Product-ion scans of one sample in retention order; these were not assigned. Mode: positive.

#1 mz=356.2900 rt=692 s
Peak	mz	RelativeIntensity
1	103.0462	100
2	104.0392	44
3	105.0483	35
4	175.0330	47
5	176.0699	48
6	177.0575	49
7	266.9138	11
8	267.9337	28
9	338.2707	35
10	339.1975	80

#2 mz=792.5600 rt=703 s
Peak	mz	RelativeIntensity
1	605.6013	13
2	606.6246	19
3	607.6005	100
4	775.4501	2

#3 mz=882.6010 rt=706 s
Peak	mz	RelativeIntensity
1	283.0792	14
2	622.5596	24
3	683.6346	15
4	697.5756	12
5	753.4340	12
6	795.5161	100
7	796.5635	20
8	847.4088	34
9	864.4913	61
10	865.5258	86

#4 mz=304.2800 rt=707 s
Peak	mz	RelativeIntensity
1	106.1199	15
2	122.0437	8
3	198.1473	4
4	248.1567	9
5	256.2601	5
6	258.2182	4
7	262.1180	4
8	276.2125	5
9	286.2207	100
10	287.1262	39

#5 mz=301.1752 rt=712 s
Peak	mz	RelativeIntensity
1	241.1313	8
2	245.0853	19
3	255.1501	24
4	259.1108	6
5	265.1245	7
6	269.1686	6
7	273.1506	14
8	282.2424	8
9	283.1599	100
10	284.1304	5

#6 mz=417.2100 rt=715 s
Peak	mz	RelativeIntensity
1	119.0393	100
2	120.0329	69
3	121.0090	19
4	126.9869	7
5	132.9981	7
6	279.0888	9
7	295.0858	5
8	296.0972	17
9	297.0861	28
10	399.2094	20

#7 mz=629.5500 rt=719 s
Peak	mz	RelativeIntensity
1	271.2152	8
2	341.2798	100
3	342.2647	23
4	343.2718	14
5	345.2560	22
6	573.2700	7
7	594.3327	11
8	611.3121	16
9	612.2934	16
10	620.4782	24

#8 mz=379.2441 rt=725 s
Peak	mz	RelativeIntensity
1	237.0666	4
2	259.1235	19
3	261.1106	3
4	279.1225	100
5	280.1512	3
6	323.0626	7
7	347.1609	2
8	349.2211	8
9	361.1995	34
10	362.1515	3

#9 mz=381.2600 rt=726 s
Peak	mz	RelativeIntensity
1	185.0466	67
2	280.1066	28
3	281.0662	14
4	321.1506	12
5	325.0991	18
6	335.1802	26
7	345.1753	15
8	349.2025	13
9	363.1893	100
10	364.1493	20

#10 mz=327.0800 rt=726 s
Peak	mz	RelativeIntensity
1	221.1196	16
2	253.1298	52
3	257.1212	20
4	271.0954	31
5	281.1213	64
6	283.1588	17
7	291.2850	49
8	309.1892	100
9	310.1327	12
10	327.0807	18

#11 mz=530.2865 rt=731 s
Peak	mz	RelativeIntensity
1	135.0627	100
2	277.1341	3
3	363.2498	3
4	419.2318	89
5	457.2961	3
6	508.8238	3
7	512.3179	4
8	513.3297	12

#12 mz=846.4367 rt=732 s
Peak	mz	RelativeIntensity
1	531.2612	7
2	564.0773	8
3	660.6865	8
4	661.6388	100
5	731.5794	12
6	759.4535	8
7	811.4113	28
8	828.5734	25
9	829.4119	30
10	846.4327	39

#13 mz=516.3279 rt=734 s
Peak	mz	RelativeIntensity
1	373.1491	14
2	375.2484	11
3	443.1888	5
4	481.2294	10
5	486.8415	20
6	496.7733	11
7	498.2812	25
8	499.2897	100
9	507.4837	9
10	508.3448	6

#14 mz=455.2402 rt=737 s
Peak	mz	RelativeIntensity
1	119.0316	100
2	133.0260	16
3	227.0869	15
4	235.0586	11
5	245.0990	16
6	277.0708	35
7	321.1288	23
8	395.1744	43
9	437.2590	22
10	438.2675	11

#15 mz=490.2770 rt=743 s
Peak	mz	RelativeIntensity
1	279.1414	10
2	342.2524	12
3	417.3013	13
4	434.2638	14
5	444.3377	20
6	454.2891	11
7	455.2286	35
8	472.2597	78
9	473.2565	100
10	481.2947	15

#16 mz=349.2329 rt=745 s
Peak	mz	RelativeIntensity
1	221.1125	2
2	249.1094	64
3	249.7285	3
4	261.1224	3
5	279.1354	100
6	319.2220	6
7	321.2201	6
8	331.2139	17
9	349.2294	4

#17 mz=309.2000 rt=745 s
Peak	mz	RelativeIntensity
1	115.0383	32
2	165.0532	8
3	175.1108	5
4	193.1209	13
5	197.0802	5
6	203.1057	5
7	221.1157	100
8	253.1418	87
9	277.1772	8
10	309.2046	24

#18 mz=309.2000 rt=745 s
Peak	mz	RelativeIntensity
1	115.0791	6
2	161.0029	3
3	193.1669	5
4	221.1026	52
5	231.2605	2
6	253.1246	100
7	263.1894	7
8	277.1418	48
9	281.2747	2
10	291.1770	10

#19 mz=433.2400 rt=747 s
Peak	mz	RelativeIntensity
1	119.0340	7
2	266.1401	6
3	283.0990	5
4	320.9312	6
5	322.8883	7
6	377.0706	5
7	397.2290	6
8	398.2137	65
9	415.2115	24
10	416.2223	100

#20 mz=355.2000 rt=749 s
Peak	mz	RelativeIntensity
1	179.0667	3
2	215.0433	7
3	221.1498	43
4	249.1446	46
5	267.1546	2
6	285.0080	7
7	285.1215	7
8	291.2273	4
9	319.2223	100
10	355.1988	18

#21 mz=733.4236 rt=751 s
Peak	mz	RelativeIntensity
1	184.0223	44
2	185.0080	9
3	221.1021	20
4	249.1199	12
5	319.1990	100
6	698.4152	3
7	715.3056	5
8	716.3986	7

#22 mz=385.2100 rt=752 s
Peak	mz	RelativeIntensity
1	119.0851	2
2	221.1497	2
3	249.1445	22
4	279.1552	11
5	285.1211	23
6	297.1657	2
7	331.2223	5
8	349.2325	100
9	385.2094	27

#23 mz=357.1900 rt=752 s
Peak	mz	RelativeIntensity
1	179.0667	4
2	217.0401	8
3	221.1498	45
4	249.1445	49
5	250.1479	4
6	287.1179	7
7	291.2278	4
8	319.2223	100
9	320.2255	8
10	321.2285	5

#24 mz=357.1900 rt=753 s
Peak	mz	RelativeIntensity
1	249.1179	3
2	286.1361	2
3	287.1039	12
4	319.2115	100
5	320.2007	17
6	321.1931	7
7	339.1839	3

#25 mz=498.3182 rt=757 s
Peak	mz	RelativeIntensity
1	313.2451	12
2	357.2202	11
3	421.1351	43
4	422.1365	55
5	442.1799	13
6	452.3044	13
7	462.2177	14
8	480.2506	100
9	481.2561	37
10	489.5982	10

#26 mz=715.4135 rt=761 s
Peak	mz	RelativeIntensity
1	221.0645	21
2	249.1425	13
3	319.1686	100
4	625.1110	7
5	669.2676	6
6	679.4662	4
7	680.4492	20
8	685.5744	4
9	697.3405	21
10	698.3553	83

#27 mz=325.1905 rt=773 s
Peak	mz	RelativeIntensity
1	135.0451	44
2	173.0495	6
3	269.0997	100
4	283.1746	2
5	293.1653	4
6	307.1837	17

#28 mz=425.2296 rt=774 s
Peak	mz	RelativeIntensity
1	119.0714	100
2	133.0278	12
3	141.0712	8
4	151.0335	5
5	161.1122	11
6	187.1260	8
7	215.0821	25
8	233.1223	7
9	275.1671	22
10	291.1522	21

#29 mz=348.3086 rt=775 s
Peak	mz	RelativeIntensity
1	122.0196	11
2	166.0991	37
3	256.2168	100
4	268.2369	12
5	292.1313	32
6	300.2698	54
7	306.1681	31
8	318.2271	9
9	330.2546	75
10	331.2472	22

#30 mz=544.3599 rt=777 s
Peak	mz	RelativeIntensity
1	285.1226	8
2	403.3173	11
3	471.3542	15
4	496.2894	46
5	508.3780	7
6	509.3030	10
7	514.3206	80
8	526.3222	100
9	527.3507	95
10	535.9225	6

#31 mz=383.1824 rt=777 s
Peak	mz	RelativeIntensity
1	119.0330	100
2	133.0068	10
3	157.0179	8
4	173.0183	8
5	203.0630	9
6	215.0236	23
7	233.0600	21
8	327.1143	10
9	347.1508	26
10	365.1758	45

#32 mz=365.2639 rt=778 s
Peak	mz	RelativeIntensity
1	192.1033	2
2	215.0940	3
3	249.1023	19
4	295.1761	6
5	309.1305	3
6	319.2224	100
7	333.2223	3
8	347.2127	10

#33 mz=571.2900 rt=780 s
Peak	mz	RelativeIntensity
1	134.9960	56
2	136.0172	33
3	285.0989	66
4	286.1028	92
5	287.1029	57
6	325.1454	51
7	326.1403	100
8	327.1507	100
9	328.1583	47
10	329.1787	39

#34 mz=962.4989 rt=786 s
Peak	mz	RelativeIntensity
1	209.1223	5
2	493.2541	83
3	737.4175	2
4	777.4144	100
5	778.2014	4
6	944.3308	5
7	945.4334	31

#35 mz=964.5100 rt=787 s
Peak	mz	RelativeIntensity
1	493.3284	34
2	494.2610	60
3	495.3141	36
4	777.5412	5
5	778.4372	31
6	779.4430	100
7	929.4442	7
8	933.3979	5
9	946.4942	27
10	947.5850	56

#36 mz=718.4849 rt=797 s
Peak	mz	RelativeIntensity
1	184.0069	100
2	184.9797	3
3	577.5308	57
4	609.8532	3
5	658.5112	4
6	673.9992	8
7	683.3768	7
8	700.3287	15
9	701.4445	34
10	710.0401	5

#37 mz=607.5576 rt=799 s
Peak	mz	RelativeIntensity
1	352.1880	10
2	353.1835	15
3	499.1439	10
4	551.3425	26
5	561.3826	11
6	572.3002	24
7	577.4150	16
8	589.2917	44
9	590.3358	100
10	591.3397	10

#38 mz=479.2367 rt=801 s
Peak	mz	RelativeIntensity
1	212.9736	7
2	405.1877	13
3	419.1919	6
4	423.1466	8
5	433.3164	8
6	443.3534	5
7	461.1326	36
8	462.1803	10
9	470.6534	6
10	479.2438	100

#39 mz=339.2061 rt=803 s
Peak	mz	RelativeIntensity
1	239.0581	15
2	253.1750	3
3	265.1411	4
4	269.0854	6
5	277.1206	9
6	279.1219	6
7	283.1152	100
8	295.1299	23
9	303.2016	7
10	321.1713	22

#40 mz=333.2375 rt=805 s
Peak	mz	RelativeIntensity
1	127.0345	14
2	233.1210	62
3	263.1519	41
4	277.1257	19
5	287.1766	14
6	291.1396	12
7	303.1900	20
8	305.1851	10
9	314.2879	20
10	315.1978	100

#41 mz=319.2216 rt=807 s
Peak	mz	RelativeIntensity
1	221.1119	17
2	237.0898	3
3	249.1290	100
4	263.0947	8
5	273.1779	2
6	291.2034	12
7	301.1568	21

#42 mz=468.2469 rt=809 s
Peak	mz	RelativeIntensity
1	184.0498	100
2	450.2913	99
3	451.2079	34
4	468.2480	2

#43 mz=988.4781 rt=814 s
Peak	mz	RelativeIntensity
1	235.0268	4
2	493.2330	50
3	519.2044	53
4	569.2464	4
5	737.4680	11
6	803.3633	50
7	927.7676	7
8	928.6148	53
9	970.6457	10
10	971.5669	100

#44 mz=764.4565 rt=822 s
Peak	mz	RelativeIntensity
1	156.9523	21
2	229.0604	4
3	271.0148	47
4	385.0532	12
5	499.2558	5
6	623.4824	8
7	687.3762	4
8	704.4943	12
9	729.3810	100
10	747.5106	35

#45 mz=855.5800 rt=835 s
Peak	mz	RelativeIntensity
1	291.1821	3
2	335.1990	2
3	793.6347	4
4	794.6272	19
5	795.5867	76
6	837.6044	100
7	838.5614	97
8	839.2987	4

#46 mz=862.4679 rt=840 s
Peak	mz	RelativeIntensity
1	493.3342	3
2	677.6055	11
3	775.5715	4
4	827.4341	100
5	844.4750	7
6	845.5506	10

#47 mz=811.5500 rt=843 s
Peak	mz	RelativeIntensity
1	184.0039	3
2	291.1761	2
3	749.5941	2
4	750.5775	7
5	751.5303	53
6	752.1483	2
7	793.5952	50
8	794.5351	100
9	795.2209	4

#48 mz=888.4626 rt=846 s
Peak	mz	RelativeIntensity
1	419.1821	8
2	493.2618	100
3	569.3057	9
4	703.3881	40
5	737.3005	28
6	777.4119	67
7	870.5598	2
8	871.4564	12

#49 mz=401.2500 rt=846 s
Peak	mz	RelativeIntensity
1	98.9837	100
2	100.9879	38
3	101.0955	80
4	102.0987	36
5	124.9986	32
6	143.0094	89
7	145.0137	40
8	199.0714	100
9	200.0752	73
10	201.0760	87

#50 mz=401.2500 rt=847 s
Peak	mz	RelativeIntensity
1	199.0493	9
2	200.0538	6
3	201.0827	8
4	299.1686	21
5	300.1662	50
6	301.1396	100
7	301.7413	5

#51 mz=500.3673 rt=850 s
Peak	mz	RelativeIntensity
1	359.2271	100
2	399.2097	3
3	482.2632	19
4	483.3134	20

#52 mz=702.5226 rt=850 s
Peak	mz	RelativeIntensity
1	227.1386	24
2	303.3236	4
3	304.2680	2
4	339.2893	11
5	359.2615	2
6	364.2299	34
7	365.2741	3
8	667.4928	3
9	684.4613	14
10	685.4881	100

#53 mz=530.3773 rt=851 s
Peak	mz	RelativeIntensity
1	132.0530	85
2	387.3093	17
3	388.3300	21
4	389.2535	100
5	459.4973	13
6	495.2891	13
7	500.8456	24
8	512.3358	22
9	513.3157	40
10	521.5315	25

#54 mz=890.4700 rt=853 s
Peak	mz	RelativeIntensity
1	493.1946	48
2	494.2487	81
3	495.3076	64
4	705.4023	70
5	739.3855	45
6	778.4008	31
7	779.4072	100
8	855.5088	29
9	872.3789	26
10	873.4483	46

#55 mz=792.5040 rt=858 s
Peak	mz	RelativeIntensity
1	184.0434	6
2	605.6326	3
3	606.6124	4
4	607.6132	21
5	651.6003	37
6	705.5527	3
7	749.5334	100
8	750.1470	4
9	774.5082	2
10	775.5034	2

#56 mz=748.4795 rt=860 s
Peak	mz	RelativeIntensity
1	133.0840	3
2	154.1141	3
3	184.0722	100
4	185.0755	10
5	197.9291	3
6	235.1941	3
7	266.2831	5
8	364.2590	10
9	368.2213	4
10	385.2709	28

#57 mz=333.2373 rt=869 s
Peak	mz	RelativeIntensity
1	233.1311	37
2	263.1328	82
3	270.2773	11
4	277.1235	27
5	287.1726	10
6	303.2285	28
7	305.2334	11
8	314.2848	29
9	315.2015	100
10	333.2372	32

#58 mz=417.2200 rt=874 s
Peak	mz	RelativeIntensity
1	119.0650	100
2	120.0386	73
3	121.0362	21
4	157.0482	10
5	279.0704	9
6	296.0878	17
7	297.0818	32
8	347.3181	10
9	361.1635	15
10	399.2348	28

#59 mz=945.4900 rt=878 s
Peak	mz	RelativeIntensity
1	476.3294	20
2	493.2493	100
3	494.2294	78
4	742.1546	43
5	760.4036	43
6	778.4569	49
7	910.5059	42
8	927.5199	18
9	928.4859	65
10	929.2211	24

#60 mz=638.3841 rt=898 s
Peak	mz	RelativeIntensity
1	183.9830	2
2	453.3506	3
3	578.3879	3
4	602.0021	2
5	602.6990	2
6	603.3540	2
7	619.4425	3
8	620.4473	100
9	621.4347	68
10	622.1207	2

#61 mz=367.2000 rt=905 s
Peak	mz	RelativeIntensity
1	233.1497	3
2	261.1446	24
3	269.1262	6
4	279.1549	2
5	297.1211	84
6	303.2277	5
7	315.1316	6
8	331.2222	63
9	339.2041	6
10	367.1985	100

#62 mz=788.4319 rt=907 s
Peak	mz	RelativeIntensity
1	184.0049	16
2	375.1675	2
3	393.1737	4
4	419.2159	9
5	603.5469	14
6	619.3141	4
7	659.3707	3
8	677.3648	34
9	753.3939	100
10	754.0444	3

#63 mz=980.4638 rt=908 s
Peak	mz	RelativeIntensity
1	227.0507	15
2	493.3169	100
3	511.2563	41
4	737.4720	11
5	777.4550	77
6	795.4536	84
7	945.4504	12
8	952.4937	7
9	962.5970	15
10	963.5518	17

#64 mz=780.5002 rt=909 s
Peak	mz	RelativeIntensity
1	235.0624	10
2	279.0815	4
3	291.2003	11
4	335.2038	6
5	637.3505	3
6	719.5530	5
7	720.5296	55
8	745.4247	3
9	763.4869	100
10	764.1620	4

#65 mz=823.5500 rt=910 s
Peak	mz	RelativeIntensity
1	235.0598	15
2	247.1251	5
3	279.0701	6
4	291.1700	16
5	335.1955	8
6	681.3771	4
7	763.5116	100
8	805.5263	3
9	806.5322	54
10	807.5369	35

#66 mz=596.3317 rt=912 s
Peak	mz	RelativeIntensity
1	124.9992	4
2	184.0724	100

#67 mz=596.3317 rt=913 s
Peak	mz	RelativeIntensity
1	183.9979	100
2	578.3107	2

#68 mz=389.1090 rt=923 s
Peak	mz	RelativeIntensity
1	297.0675	17
2	315.1552	15
3	333.1302	52
4	343.1936	15
5	351.1788	30
6	353.2005	49
7	361.1960	15
8	370.2842	19
9	371.2143	100
10	372.2503	16

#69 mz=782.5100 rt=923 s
Peak	mz	RelativeIntensity
1	184.0392	8
2	235.0509	18
3	236.0359	9
4	291.1790	17
5	292.1899	19
6	335.2062	8
7	336.2169	9
8	723.5072	32
9	764.4883	31
10	765.5397	100

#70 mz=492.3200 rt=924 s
Peak	mz	RelativeIntensity
1	419.3098	3
2	421.3105	7
3	422.3626	4
4	436.2248	10
5	455.3971	2
6	456.3990	4
7	457.3144	3
8	474.3213	14
9	475.3293	100

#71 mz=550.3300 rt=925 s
Peak	mz	RelativeIntensity
1	265.1898	5
2	445.2614	4
3	463.2563	4
4	506.2527	4
5	507.2565	24
6	514.3409	5
7	532.4476	26
8	533.3690	100
9	533.9979	4
10	541.5519	59

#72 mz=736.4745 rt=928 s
Peak	mz	RelativeIntensity
1	235.0362	13
2	247.1416	4
3	279.0529	6
4	291.1711	21
5	323.1085	3
6	335.1863	10
7	593.3055	6
8	676.4651	25
9	719.4503	100
10	720.0995	4

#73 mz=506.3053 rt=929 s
Peak	mz	RelativeIntensity
1	265.1205	4
2	324.9266	2
3	407.2414	2
4	488.5086	8
5	489.3203	62
6	506.3047	100

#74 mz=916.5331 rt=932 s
Peak	mz	RelativeIntensity
1	239.0464	11
2	247.1278	11
3	283.0144	46
4	291.1456	50
5	299.1234	8
6	317.1868	9
7	327.1071	17
8	335.2175	24
9	773.4238	10
10	899.4967	100

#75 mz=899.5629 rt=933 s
Peak	mz	RelativeIntensity
1	296.1515	22
2	484.3403	24
3	528.4070	42
4	572.4537	45
5	616.4639	31
6	660.5029	36
7	748.5590	100
8	764.5370	26
9	792.5958	22
10	808.5908	53

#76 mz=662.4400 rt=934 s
Peak	mz	RelativeIntensity
1	205.0515	6
2	291.2264	20
3	335.2594	13
4	491.3183	20
5	550.3594	14
6	551.3683	44
7	617.4622	100
8	618.4515	11
9	644.4361	5
10	645.4650	17

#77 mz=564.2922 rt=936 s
Peak	mz	RelativeIntensity
1	119.0849	100
2	129.0532	7
3	133.0640	12
4	151.1736	4
5	172.1782	4
6	204.2564	4
7	241.8589	4
8	367.1655	8
9	422.2446	5
10	423.1927	10

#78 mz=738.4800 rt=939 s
Peak	mz	RelativeIntensity
1	235.0601	11
2	236.0365	7
3	291.1705	10
4	292.1710	11
5	293.1922	7
6	335.2091	5
7	336.2112	6
8	595.3494	6
9	720.5195	8
10	721.4893	100

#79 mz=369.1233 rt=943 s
Peak	mz	RelativeIntensity
1	119.0335	4
2	297.0589	4
3	298.1108	11
4	299.1228	27
5	313.1505	22
6	327.1238	4
7	331.2169	4
8	341.2498	3
9	351.2253	10
10	369.1271	100

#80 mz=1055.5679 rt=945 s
Peak	mz	RelativeIntensity
1	361.2388	26
2	413.2589	41
3	502.2661	64
4	554.2736	100
5	554.9807	2

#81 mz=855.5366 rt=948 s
Peak	mz	RelativeIntensity
1	296.1482	25
2	471.3226	25
3	484.3589	41
4	528.4066	50
5	572.4157	35
6	616.4554	39
7	704.5185	100
8	721.4606	23
9	748.5350	23
10	764.5508	60

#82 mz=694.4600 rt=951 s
Peak	mz	RelativeIntensity
1	235.0646	13
2	236.0597	8
3	291.1924	14
4	292.1944	14
5	293.1956	10
6	336.2225	8
7	337.2217	7
8	551.2899	10
9	676.6010	7
10	677.4541	100

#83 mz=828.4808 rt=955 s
Peak	mz	RelativeIntensity
1	194.9957	11
2	238.9658	12
3	247.1521	15
4	283.0292	63
5	291.1831	70
6	317.2145	10
7	327.0515	22
8	335.2265	36
9	685.3361	24
10	811.5013	100

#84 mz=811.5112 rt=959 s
Peak	mz	RelativeIntensity
1	296.1753	39
2	340.2056	32
3	440.2938	32
4	471.3260	27
5	484.3493	57
6	528.3928	44
7	572.4166	47
8	660.4870	100
9	677.4355	25
10	720.5098	59

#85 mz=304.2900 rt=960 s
Peak	mz	RelativeIntensity
1	122.0438	25
2	212.2070	20
3	242.3027	6
4	244.2244	7
5	248.1192	3
6	256.2386	32
7	285.1924	4
8	286.2223	20
9	287.1794	4
10	304.2879	100

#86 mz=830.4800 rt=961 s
Peak	mz	RelativeIntensity
1	247.1398	20
2	283.0382	38
3	285.0425	45
4	291.1852	77
5	292.1902	29
6	329.0651	18
7	335.2010	41
8	687.3200	19
9	812.4885	99
10	813.4861	100

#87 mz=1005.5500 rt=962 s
Peak	mz	RelativeIntensity
1	493.3224	28
2	494.2795	45
3	535.3679	20
4	536.3920	19
5	777.5078	35
6	778.4691	100
7	819.6321	14
8	820.5747	74
9	987.5942	28
10	988.6405	75

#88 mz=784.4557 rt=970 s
Peak	mz	RelativeIntensity
1	194.9952	13
2	238.9979	15
3	247.1609	18
4	283.0511	70
5	291.1880	70
6	327.0553	21
7	335.2209	40
8	371.0705	11
9	641.3061	30
10	767.4600	100

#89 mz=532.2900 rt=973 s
Peak	mz	RelativeIntensity
1	389.2890	24
2	390.2852	46
3	391.2545	100
4	391.8687	6
5	486.3674	7
6	487.3655	2

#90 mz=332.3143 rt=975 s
Peak	mz	RelativeIntensity
1	74.0892	5
2	86.0751	3
3	118.1270	2
4	122.0284	100
5	270.2548	4
6	284.3034	16
7	314.2844	14
8	332.3121	51

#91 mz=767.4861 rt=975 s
Peak	mz	RelativeIntensity
1	296.1925	46
2	340.2499	33
3	440.3695	50
4	471.3267	35
5	484.3815	39
6	528.4296	54
7	616.4801	100
8	633.4430	27
9	676.4968	53
10	750.5356	25

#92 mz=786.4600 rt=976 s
Peak	mz	RelativeIntensity
1	184.0119	34
2	283.0477	13
3	285.0316	42
4	291.1841	62
5	292.2517	12
6	329.0681	16
7	335.2247	34
8	643.3281	26
9	768.4095	14
10	769.4387	100

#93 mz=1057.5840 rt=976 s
Peak	mz	RelativeIntensity
1	387.2671	57
2	388.3577	2
3	389.3184	9
4	510.3475	2
5	528.3332	100
6	529.3447	5
7	530.2897	38

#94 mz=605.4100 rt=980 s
Peak	mz	RelativeIntensity
1	235.0768	25
2	279.1002	11
3	291.2177	24
4	292.1988	14
5	335.2444	17
6	336.2346	12
7	461.2405	32
8	462.2288	23
9	587.4418	53
10	588.4089	100

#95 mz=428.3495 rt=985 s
Peak	mz	RelativeIntensity
1	243.0967	14
2	299.0053	81
3	318.9009	5
4	341.0184	8
5	354.9669	100
6	372.1822	5
7	382.1707	18
8	397.2552	12
9	410.3033	31
10	411.2444	30

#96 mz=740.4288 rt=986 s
Peak	mz	RelativeIntensity
1	150.9326	13
2	194.9651	11
3	238.9957	12
4	247.1487	17
5	283.0307	60
6	291.1929	74
7	327.0929	21
8	335.2111	37
9	597.2751	38
10	723.3957	100

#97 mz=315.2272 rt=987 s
Peak	mz	RelativeIntensity
1	89.0630	14
2	117.0245	71
3	133.0372	60
4	165.0437	62
5	177.0823	21
6	187.0636	19
7	209.0704	100
8	227.0740	18
9	245.0964	56
10	297.1556	50

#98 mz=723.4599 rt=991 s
Peak	mz	RelativeIntensity
1	296.1701	56
2	340.2009	44
3	427.3143	28
4	440.3276	46
5	471.3365	43
6	484.3769	56
7	515.3501	34
8	572.4246	100
9	632.4593	52
10	706.4869	36

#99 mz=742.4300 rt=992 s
Peak	mz	RelativeIntensity
1	152.9433	13
2	247.1501	13
3	285.0386	46
4	291.1889	61
5	292.2148	9
6	329.0787	17
7	335.2161	31
8	599.2844	31
9	724.4324	10
10	725.4152	100

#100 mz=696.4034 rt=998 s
Peak	mz	RelativeIntensity
1	150.9328	32
2	194.9662	10
3	238.9751	13
4	247.1407	13
5	283.0130	54
6	291.1523	66
7	327.0490	22
8	335.1859	36
9	553.2175	63
10	679.3947	100

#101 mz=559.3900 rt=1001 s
Peak	mz	RelativeIntensity
1	416.2530	6
2	417.2772	4
3	418.2634	14
4	499.3633	13
5	542.3486	100

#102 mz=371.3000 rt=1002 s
Peak	mz	RelativeIntensity
1	227.0658	35
2	228.0666	47
3	315.1244	5
4	353.4066	12
5	354.2253	100
6	355.0364	7

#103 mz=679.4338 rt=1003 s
Peak	mz	RelativeIntensity
1	296.1570	60
2	340.1939	33
3	384.2236	25
4	427.3115	32
5	440.2950	56
6	471.3029	41
7	515.3049	39
8	528.3872	100
9	588.4084	39
10	662.4431	92

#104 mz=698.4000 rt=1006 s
Peak	mz	RelativeIntensity
1	152.9406	25
2	196.9796	7
3	240.9803	8
4	247.1445	11
5	285.0304	42
6	291.1800	53
7	329.0667	14
8	335.2028	28
9	555.2394	52
10	681.3794	100

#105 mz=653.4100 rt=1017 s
Peak	mz	RelativeIntensity
1	150.9606	7
2	233.1311	42
3	283.0551	7
4	291.2059	7
5	379.2548	12
6	509.2140	13
7	510.2550	7
8	597.3637	100
9	635.3622	11
10	636.3878	9

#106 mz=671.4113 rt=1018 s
Peak	mz	RelativeIntensity
1	259.1669	18
2	449.3051	12
3	597.2971	8
4	601.4557	9
5	615.3616	41
6	633.3503	33
7	635.4400	52
8	641.3605	12
9	653.4025	100
10	654.2152	41

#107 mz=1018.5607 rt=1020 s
Peak	mz	RelativeIntensity
1	549.3647	33
2	777.4720	69
3	833.6418	78
4	882.6425	19
5	955.3994	10
6	962.6126	18
7	965.6969	10
8	979.7756	12
9	1000.6483	100
10	1001.6099	50

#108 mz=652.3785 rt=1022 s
Peak	mz	RelativeIntensity
1	150.9430	43
2	209.0455	16
3	247.1327	14
4	259.1366	14
5	283.0527	52
6	291.1895	56
7	327.0784	19
8	335.2232	41
9	509.1916	100
10	635.3738	93

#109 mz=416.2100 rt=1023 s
Peak	mz	RelativeIntensity
1	119.0849	100
2	120.0882	57
3	157.0852	2

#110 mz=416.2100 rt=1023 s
Peak	mz	RelativeIntensity
1	119.0374	100
2	120.0450	64
3	126.9664	9
4	133.0062	6
5	277.0686	4
6	278.0608	8
7	295.0735	16
8	296.0702	28
9	398.2274	11
10	399.2426	9

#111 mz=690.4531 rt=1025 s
Peak	mz	RelativeIntensity
1	184.0374	18
2	505.3409	16
3	549.5133	14
4	587.4921	51
5	617.4907	32
6	634.4606	15
7	654.2911	13
8	655.4228	25
9	672.3755	100
10	673.4189	69

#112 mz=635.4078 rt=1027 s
Peak	mz	RelativeIntensity
1	296.1634	52
2	340.2025	44
3	427.3041	31
4	441.3335	40
5	471.3234	72
6	484.3521	100
7	544.3925	35
8	559.3560	30
9	617.4528	49
10	618.4111	61

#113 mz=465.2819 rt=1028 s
Peak	mz	RelativeIntensity
1	193.1065	4
2	237.0919	6
3	255.1144	4
4	353.2072	14
5	363.1136	5
6	391.2613	11
7	409.2217	6
8	419.2644	6
9	437.2596	100
10	447.2482	18

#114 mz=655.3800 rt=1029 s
Peak	mz	RelativeIntensity
1	121.0641	15
2	151.0148	15
3	153.0117	100
4	154.0151	8
5	165.0900	15
6	247.2042	18
7	248.2076	7
8	259.1679	9
9	291.2302	25
10	292.2334	12

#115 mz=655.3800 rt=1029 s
Peak	mz	RelativeIntensity
1	152.9729	50
2	285.0732	53
3	291.2164	57
4	292.2101	26
5	329.0993	25
6	335.2339	39
7	511.2451	100
8	512.2441	45
9	637.3587	99
10	638.3853	58

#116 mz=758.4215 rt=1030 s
Peak	mz	RelativeIntensity
1	183.9981	17
2	289.1499	5
3	493.2595	84
4	529.3411	3
5	573.3348	10
6	617.5862	2
7	723.5325	2
8	741.3070	100
9	742.0468	4

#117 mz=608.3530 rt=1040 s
Peak	mz	RelativeIntensity
1	150.9368	21
2	165.0021	9
3	209.0496	10
4	253.0838	7
5	283.0388	28
6	291.1922	28
7	335.2170	13
8	465.1592	100
9	552.3419	7
10	591.3284	46

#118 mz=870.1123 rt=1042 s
Peak	mz	RelativeIntensity
1	339.9530	15
2	496.0659	100
3	514.0293	8
4	853.0075	20
5	853.6156	8

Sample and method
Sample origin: Homo sapiens
Instrument: LTQ Orbitrap Velos
Preparation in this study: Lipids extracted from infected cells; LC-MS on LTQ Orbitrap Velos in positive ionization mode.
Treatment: mock infection
Method: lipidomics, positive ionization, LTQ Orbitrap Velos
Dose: MOI 5
Strain: 2B4
Material: cells
Time: 36 h post-infection
Data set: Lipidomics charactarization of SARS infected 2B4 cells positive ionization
